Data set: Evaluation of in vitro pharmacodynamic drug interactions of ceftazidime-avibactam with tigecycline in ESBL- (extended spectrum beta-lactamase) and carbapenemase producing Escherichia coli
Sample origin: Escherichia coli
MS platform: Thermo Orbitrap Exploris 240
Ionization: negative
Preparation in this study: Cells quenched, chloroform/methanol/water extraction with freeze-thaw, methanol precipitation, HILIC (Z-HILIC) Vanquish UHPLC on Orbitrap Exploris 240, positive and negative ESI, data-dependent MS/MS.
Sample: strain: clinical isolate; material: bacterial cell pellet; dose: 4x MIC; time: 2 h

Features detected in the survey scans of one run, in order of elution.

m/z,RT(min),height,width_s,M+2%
145.0521,4.27,7.5e4,5,-
85.0296,4.28,1.8e5,91,-
141.0171,4.29,1.2e6,4,-
61.0182,4.33,2.1e6,3,-
133.9919,4.34,8.7e4,91,-
132.8680,4.35,4.6e5,12,-
179.0382,4.35,1.1e5,3,-
352.0516,4.35,9.0e4,14,-
83.0251,4.36,8.4e5,24,-
65.0146,4.36,6.0e5,13,-
107.0364,4.36,1.6e5,3,-
145.0522,4.36,1.5e5,3,-
124.0518,4.36,1.5e5,4,-
132.0569,4.36,1.4e5,3,-
65.9986,4.36,9.5e4,3,-
320.0851,4.36,7.5e4,11,-
157.0522,4.37,9.3e4,3,-
130.0875,4.38,4.5e5,14,-
303.0503,4.38,1.5e5,14,-
535.1545,4.38,1.5e5,10,-
217.0177,4.38,9.9e4,9,-
61.0181,4.39,2.2e6,8,-
330.0695,4.39,4.8e5,11,-
349.0770,4.39,1.6e5,15,-
365.0511,4.39,9.6e4,13,-
132.8680,4.40,4.5e5,6,-
172.9581,4.40,1.6e5,62,-
179.0383,4.40,1.3e5,12,-
141.0171,4.41,1.2e6,9,-
232.9248,4.41,1.0e5,41,-
61.0183,4.43,2.1e6,2,-
169.0887,4.43,1.5e5,26,-
61.0181,4.46,2.1e6,3,-
132.0569,4.46,9.9e4,4,-
145.0521,4.46,9.6e4,2,-
130.0412,4.46,8.5e4,2,-
171.0679,4.46,8.3e4,4,-
73.0296,4.48,3.7e5,4,-
261.1246,4.50,6.5e5,15,-
146.9661,4.51,9.5e5,33,-
141.0171,4.52,1.3e6,4,-
136.8634,4.52,1.3e5,15,-
130.0875,4.53,5.5e5,11,-
241.1196,4.54,2.5e5,14,-
262.1279,4.55,1.1e5,14,-
146.9661,4.56,9.9e5,3,-
259.0759,4.56,2.4e5,15,-
83.0251,4.58,6.2e5,22,-
137.1047,4.59,1.8e6,4,-
61.0181,4.60,2.1e6,12,-
156.9910,4.60,3.5e5,16,-
179.0382,4.60,1.1e5,3,-
164.0719,4.62,4.6e5,33,-
137.1046,4.63,1.9e6,5,-
169.0887,4.63,1.5e5,4,-
179.0382,4.63,1.1e5,4,-
83.0252,4.64,3.2e5,5,-
141.0171,4.68,1.5e6,11,-
106.0411,4.68,9.4e5,3,-
170.8334,4.68,4.5e5,15,51
168.8364,4.68,3.0e5,16,-
195.8554,4.68,1.5e5,12,-
174.8294,4.68,1.0e5,11,-
107.0364,4.68,8.5e4,3,-
146.9661,4.69,1.4e6,9,-
170.0940,4.69,8.8e4,3,-
180.9237,4.70,1.5e5,49,-
197.8523,4.72,1.6e5,12,-
164.0719,4.73,6.1e5,6,-
136.8634,4.73,1.5e5,13,-
106.0412,4.74,7.5e5,2,-
65.0146,4.75,4.2e5,25,-
73.0295,4.76,8.9e5,11,-
153.0654,4.76,2.4e5,11,-
164.0719,4.78,1.0e6,3,-
132.8680,4.78,7.0e5,19,-
146.9661,4.81,1.8e6,6,-
141.0171,4.81,1.5e6,6,-
73.0296,4.81,8.8e5,5,-
171.0956,4.81,4.3e5,3,-
115.0402,4.81,2.4e5,17,-
125.9005,4.82,8.5e4,24,-
61.0182,4.85,2.1e6,7,-
235.0199,4.85,9.9e4,10,-
73.0296,4.86,8.6e5,9,-
170.0878,4.86,1.7e5,3,-
170.0610,4.86,1.0e5,4,-
323.0737,4.86,8.2e4,7,-
106.0412,4.87,4.5e5,4,-
296.0736,4.87,3.4e5,11,-
170.0867,4.87,1.9e5,7,-
359.0977,4.87,1.6e5,9,-
133.0158,4.87,8.1e4,9,-
170.1217,4.88,1.7e5,6,-
321.1414,4.88,1.2e5,7,-
269.0547,4.88,9.1e4,12,-
536.2044,4.88,7.6e4,7,-
132.8680,4.89,6.0e5,2,-
552.1782,4.89,7.9e4,7,-
343.1236,4.90,2.7e5,9,-
170.0866,4.90,2.1e5,4,-
268.1780,4.90,1.2e5,11,-
125.8991,4.90,7.5e4,18,-
241.1195,4.91,1.2e5,11,-
170.0964,4.92,2.9e5,12,-
170.0613,4.92,1.5e5,4,-
181.0481,4.93,9.4e4,8,-
132.8680,4.94,8.3e5,8,-
136.8634,4.94,1.9e5,41,-
103.0402,4.94,1.7e5,23,-
423.1820,4.94,1.0e5,10,-
141.0171,4.95,1.5e6,7,-
153.0654,4.95,1.4e6,11,1
344.0575,4.95,2.2e5,12,45
312.1037,4.95,1.5e5,12,-
278.0006,4.95,1.0e5,25,-
228.0506,4.95,9.5e4,16,-
373.1272,4.95,9.1e4,8,-
61.0183,4.96,2.2e6,3,-
169.0887,4.96,1.6e6,11,-
363.1734,4.96,5.4e5,11,-
328.0813,4.96,9.0e4,13,-
171.0953,4.98,1.4e6,12,-
252.0950,4.98,6.7e5,17,-
255.0696,4.98,5.2e5,17,-
134.8651,4.98,3.9e5,47,-
376.1535,4.98,2.4e5,11,-
235.9537,4.98,1.3e5,37,-
246.0749,4.98,9.6e4,13,-
388.0743,4.98,8.2e4,13,-
308.1268,4.98,7.8e4,11,-
379.1474,4.99,3.1e5,10,-
357.1533,4.99,1.6e5,11,-
346.0272,4.99,1.4e5,25,-
355.1880,4.99,1.2e5,37,-
271.0434,4.99,9.6e4,16,-
461.1502,4.99,7.7e4,8,-
170.0970,5.00,3.0e5,4,-
170.1218,5.00,1.9e5,4,-
445.1763,5.00,8.4e4,8,-
227.1039,5.01,9.6e5,9,-
305.9558,5.01,2.8e5,11,-
268.0689,5.01,2.7e5,16,-
303.9588,5.01,2.3e5,11,-
290.0995,5.01,2.2e5,9,-
307.9534,5.01,1.4e5,9,-
73.0295,5.03,8.1e5,4,-
330.1859,5.05,1.3e5,14,-
141.0171,5.06,1.6e6,5,-
130.0875,5.07,2.1e6,7,-
346.1600,5.09,7.9e4,11,-
73.0296,5.11,8.0e5,11,-
106.0412,5.11,4.1e5,2,-
243.0623,5.12,4.2e5,11,-
132.8681,5.13,5.2e5,7,-
306.0581,5.13,8.4e4,11,-
61.0181,5.15,2.2e6,10,-
136.1013,5.16,5.6e5,7,-
176.8263,5.16,7.8e4,10,-
212.0906,5.22,2.5e5,14,-
290.1812,5.22,1.9e5,9,-
231.1352,5.22,1.6e5,26,-
219.1077,5.23,8.0e5,14,-
136.1013,5.23,7.7e5,4,-
297.1984,5.23,2.9e5,11,-
343.1660,5.23,2.2e5,11,-
295.0938,5.23,1.3e5,14,-
357.2073,5.23,1.1e5,10,-
228.0645,5.23,9.9e4,13,-
313.9312,5.23,9.8e4,25,-
223.7985,5.24,1.6e5,25,-
313.1724,5.24,1.4e5,10,-
233.0925,5.24,9.3e4,11,-
61.0181,5.25,2.2e6,7,-
235.0817,5.25,2.9e5,15,-
279.1163,5.25,2.3e5,14,19
221.8007,5.25,1.4e5,24,-
179.0383,5.25,1.2e5,53,-
225.7960,5.25,8.4e4,26,-
272.0991,5.25,8.2e4,12,-
306.1552,5.26,9.0e4,9,-
132.8681,5.27,4.6e5,4,-
267.2331,5.28,2.6e5,172,-
61.0181,5.29,2.1e6,3,-
73.0296,5.29,6.7e5,4,-
282.2521,5.31,1.2e5,157,-
164.0580,5.31,7.8e4,11,-
197.8524,5.32,7.0e5,14,-
73.0296,5.36,6.6e5,18,-
141.0171,5.37,1.7e6,10,-
156.9910,5.37,4.5e5,39,-
106.0412,5.39,2.0e5,3,-
60.0181,5.40,9.2e4,4,-
61.0181,5.41,2.1e6,4,-
170.8334,5.45,1.2e6,33,-
197.8523,5.45,1.1e6,19,26
106.0412,5.45,7.6e5,3,-
65.0146,5.45,2.8e5,14,-
146.9661,5.46,2.3e6,5,-
201.8484,5.46,1.9e5,35,-
209.9492,5.46,1.6e5,40,-
136.8633,5.48,1.5e5,4,-
180.9237,5.49,1.6e5,19,-
61.0181,5.50,2.1e6,12,-
274.0934,5.50,1.7e6,9,-
337.0893,5.51,1.2e6,9,2
132.8680,5.52,5.5e5,17,-
227.1403,5.53,7.4e5,19,-
130.0875,5.54,1.3e6,4,-
174.8296,5.60,2.1e5,4,-
73.0296,5.63,5.5e5,3,-
111.0201,5.64,3.6e5,12,-
295.0938,5.64,1.4e5,13,-
61.0184,5.65,2.1e6,2,-
290.1813,5.65,8.1e4,9,-
176.8263,5.65,7.6e4,7,-
137.0823,5.65,7.5e4,9,-
235.0817,5.66,2.7e5,14,-
270.9715,5.66,1.3e5,14,-
61.0182,5.67,2.1e6,3,-
136.1013,5.67,6.8e5,7,-
155.0100,5.67,4.4e5,9,-
222.0823,5.67,2.4e5,19,-
239.9876,5.67,2.2e5,8,-
179.0383,5.67,1.2e5,11,-
313.1725,5.67,1.1e5,10,-
297.1984,5.68,2.0e5,9,-
136.1077,5.68,1.3e5,11,-
219.1077,5.69,7.4e5,15,-
279.1163,5.69,2.6e5,12,17
343.1661,5.69,1.5e5,9,-
272.9685,5.69,1.4e5,14,43
174.8273,5.69,1.2e5,12,-
357.2074,5.69,1.1e5,9,10
171.8345,5.69,8.0e4,37,-
212.0906,5.70,1.3e5,16,-
170.8334,5.73,1.5e6,7,-
197.8524,5.73,1.2e6,7,-
195.8554,5.73,9.5e5,33,-
168.8365,5.73,8.7e5,9,-
73.0296,5.73,5.7e5,7,-
61.0182,5.74,2.1e6,5,-
172.8304,5.74,6.8e5,38,-
172.8321,5.75,1.8e5,41,-
176.8263,5.75,9.9e4,6,-
174.8292,5.76,2.6e5,38,-
162.9401,5.76,8.6e4,64,-
141.0171,5.77,1.7e6,3,-
61.9873,5.78,8.0e4,9,-
156.9911,5.81,5.0e5,3,-
179.0382,5.81,9.7e4,2,-
225.0883,5.82,9.0e4,9,-
154.0578,5.83,2.7e5,12,-
61.0181,5.84,2.1e6,6,-
106.0412,5.84,2.3e5,3,-
130.0875,5.85,6.8e5,4,-
527.2611,5.87,8.9e4,8,-
354.0797,5.87,8.0e4,7,-
61.0181,5.88,2.1e6,8,-
156.9910,5.89,5.7e5,12,-
83.0252,5.89,3.2e5,24,-
182.9217,5.89,9.7e4,18,-
61.0181,5.90,2.1e6,4,-
233.0780,5.90,2.0e6,9,-
143.0463,5.90,6.1e5,8,5
180.9237,5.90,2.6e5,18,-
388.1435,5.90,2.5e5,8,6
179.0383,5.90,8.7e4,9,-
141.0171,5.91,1.9e6,12,-
136.8634,5.91,1.8e5,30,-
240.9698,5.92,4.0e5,79,-
83.0252,5.93,4.2e5,38,-
106.0412,5.93,3.1e5,3,-
65.0146,5.94,1.9e5,30,-
283.0287,5.95,9.2e4,26,-
102.0562,5.97,1.3e5,14,-
134.8663,5.98,2.0e5,19,-
176.0930,5.99,1.2e6,13,1
89.0245,5.99,5.3e5,21,-
227.1039,5.99,1.1e5,8,-
201.0257,6.00,2.1e6,98,-
217.0032,6.00,1.2e6,82,-
132.8680,6.00,7.0e5,17,-
234.9760,6.00,2.2e5,77,-
213.1247,6.00,1.8e5,11,-
136.8634,6.01,1.6e5,5,-
217.1195,6.02,2.8e5,12,-
147.0664,6.02,8.4e4,13,-
132.8680,6.03,6.6e5,4,-
187.1090,6.03,3.0e5,7,-
112.9857,6.06,1.2e5,125,-
170.8334,6.07,8.3e5,2,-
168.8364,6.07,4.9e5,2,-
235.9738,6.07,3.4e5,101,-
61.0182,6.08,2.1e6,6,-
141.0171,6.08,1.9e6,9,-
187.0101,6.08,1.2e5,97,-
179.0383,6.09,9.0e4,6,-
80.9169,6.10,2.7e5,3,-
170.8334,6.11,2.3e6,3,-
168.8365,6.11,1.5e6,6,-
78.9189,6.11,3.4e5,3,-
242.9666,6.12,2.2e5,78,-
241.8024,6.13,8.3e5,6,74
156.9911,6.13,5.4e5,9,-
73.0296,6.13,4.8e5,8,-
180.8132,6.13,2.9e5,10,-
172.8321,6.13,2.8e5,7,-
245.7983,6.13,2.3e5,6,-
244.9654,6.13,1.5e5,81,-
61.0182,6.14,2.2e6,7,-
222.7650,6.14,7.3e5,6,-
239.8049,6.14,5.4e5,6,-
80.9169,6.14,4.8e5,3,-
148.0439,6.14,4.1e5,4,-
302.6828,6.14,2.2e5,4,-
285.7521,6.14,1.9e5,5,-
169.8498,6.14,1.7e5,7,-
258.7330,6.15,1.6e6,5,105
262.7284,6.15,9.8e5,5,34
218.7783,6.15,9.6e5,6,38
256.7354,6.15,6.0e5,5,-
224.7630,6.15,5.5e5,6,-
78.9190,6.15,4.7e5,5,-
220.7670,6.15,3.0e5,6,-
304.6805,6.15,3.0e5,4,96
106.0412,6.15,2.4e5,2,-
287.7498,6.15,1.8e5,5,57
226.7612,6.15,1.2e5,6,-
308.6763,6.15,1.2e5,4,-
377.8218,6.15,9.9e4,5,-
283.7543,6.15,8.2e4,5,-
300.6849,6.15,7.7e4,4,-
266.7240,6.15,7.6e4,4,-
212.7860,6.16,1.6e6,7,-
167.8518,6.16,1.5e5,7,-
379.8194,6.16,8.6e4,5,-
333.8718,6.17,3.4e5,7,79
331.8743,6.17,2.1e5,6,-
165.8946,6.17,1.3e5,7,-
163.8967,6.17,1.2e5,6,-
337.8676,6.17,1.0e5,7,-
141.0171,6.18,1.9e6,9,-
364.0881,6.18,8.8e4,9,-
182.8107,6.18,8.8e4,9,-
178.8156,6.19,8.4e5,10,-
176.8175,6.19,6.0e5,10,-
601.1530,6.20,9.7e4,6,-
318.0613,6.20,9.0e4,6,-
345.0805,6.23,2.6e5,7,-
61.9890,6.23,1.5e5,2,-
459.1317,6.23,7.7e4,8,-
291.0989,6.24,8.0e4,7,-
287.9246,6.25,9.7e5,9,-
132.8680,6.25,6.8e5,6,-
176.8263,6.25,2.0e5,11,-
312.0470,6.25,1.4e5,14,-
179.0383,6.25,1.0e5,9,-
162.9401,6.25,9.4e4,40,-
407.0918,6.25,8.3e4,7,-
148.0440,6.26,1.0e6,11,-
239.0354,6.26,3.9e5,14,-
172.8324,6.26,3.3e5,6,-
252.0348,6.26,2.0e5,15,-
296.0693,6.26,1.9e5,12,16
356.1721,6.26,1.7e5,13,-
347.0788,6.26,1.4e5,9,-
346.0273,6.26,9.4e4,13,-
155.0572,6.26,7.8e4,9,-
255.0093,6.26,7.6e4,13,-
89.0245,6.27,1.3e6,5,-
289.9216,6.27,1.1e6,9,50
153.0544,6.27,4.2e5,11,-
331.1048,6.27,2.6e5,9,-
153.0608,6.27,1.8e5,10,-
283.9077,6.27,1.3e5,9,-
235.9538,6.27,1.2e5,11,-
278.0007,6.27,8.6e4,11,-
391.1136,6.27,8.4e4,11,-
156.0536,6.28,4.3e5,7,-
293.9174,6.28,2.0e5,9,-
281.9108,6.28,1.2e5,10,-
179.0383,6.28,1.1e5,17,-
314.9436,6.28,7.8e4,8,-
328.0232,6.28,7.7e4,8,-
132.8680,6.29,6.6e5,7,-
236.0608,6.29,5.0e5,16,-
105.0510,6.29,1.0e5,11,-
218.1035,6.31,1.5e6,6,-
281.0992,6.31,5.5e5,6,-
134.8651,6.31,3.4e5,9,-
173.8314,6.31,2.2e5,7,-
136.8634,6.31,2.0e5,11,-
212.0164,6.31,1.4e5,16,-
353.9679,6.31,9.1e4,6,56
89.0245,6.32,1.5e6,4,-
73.0296,6.33,4.7e5,6,-
236.9714,6.33,9.8e4,73,-
61.0182,6.34,2.1e6,6,-
141.0171,6.34,2.0e6,4,-
